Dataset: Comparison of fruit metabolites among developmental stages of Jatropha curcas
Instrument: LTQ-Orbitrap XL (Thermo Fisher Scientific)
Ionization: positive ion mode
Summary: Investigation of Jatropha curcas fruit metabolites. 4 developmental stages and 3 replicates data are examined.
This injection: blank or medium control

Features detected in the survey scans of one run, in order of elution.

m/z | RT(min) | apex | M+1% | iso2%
330.263 | 2.97 | 1.7e4 | - | -
261.185 | 2.97 | 1.7e4 | - | -
309.987 | 3.00 | 2.5e4 | - | -
237.109 | 3.00 | 1.7e4 | - | -
294.155 | 3.03 | 1.8e4 | - | -
283.115 | 3.03 | 1.7e4 | - | -
179.070 | 3.06 | 2.0e4 | - | -
626.278 | 3.06 | 1.9e4 | - | -
141.127 | 3.06 | 1.6e4 | - | -
202.107 | 3.06 | 1.6e4 | - | -
579.267 | 3.10 | 1.7e4 | - | -
235.186 | 3.13 | 5.8e4 | - | -
266.123 | 3.13 | 2.2e4 | - | -
411.951 | 3.13 | 1.9e4 | - | -
578.028 | 3.13 | 1.7e4 | - | -
213.112 | 3.16 | 2.2e4 | - | -
330.300 | 3.16 | 2.1e4 | - | -
286.201 | 3.19 | 2.3e4 | - | -
158.089 | 3.19 | 1.9e4 | - | -
118.068 | 3.19 | 1.8e4 | - | -
121.125 | 3.22 | 3.2e4 | - | -
253.179 | 3.22 | 2.0e4 | - | -
271.263 | 3.22 | 1.9e4 | - | -
188.736 | 3.22 | 1.9e4 | - | -
558.584 | 3.22 | 1.8e4 | - | -
307.989 | 3.22 | 1.8e4 | - | -
245.230 | 3.25 | 2.0e4 | - | -
165.091 | 3.28 | 2.2e4 | - | -
219.174 | 3.28 | 1.6e4 | - | -
178.036 | 3.31 | 2.3e4 | - | -
564.601 | 3.31 | 2.0e4 | - | -
159.113 | 3.31 | 1.9e4 | - | -
188.728 | 3.34 | 2.1e4 | - | -
1081.220 | 3.41 | 3.3e4 | - | -
191.128 | 3.41 | 2.3e4 | - | -
254.219 | 3.41 | 2.2e4 | - | -
378.023 | 3.41 | 2.0e4 | - | -
330.264 | 3.41 | 2.0e4 | - | -
300.216 | 3.41 | 1.6e4 | - | -
102.093 | 3.44 | 2.4e4 | - | -
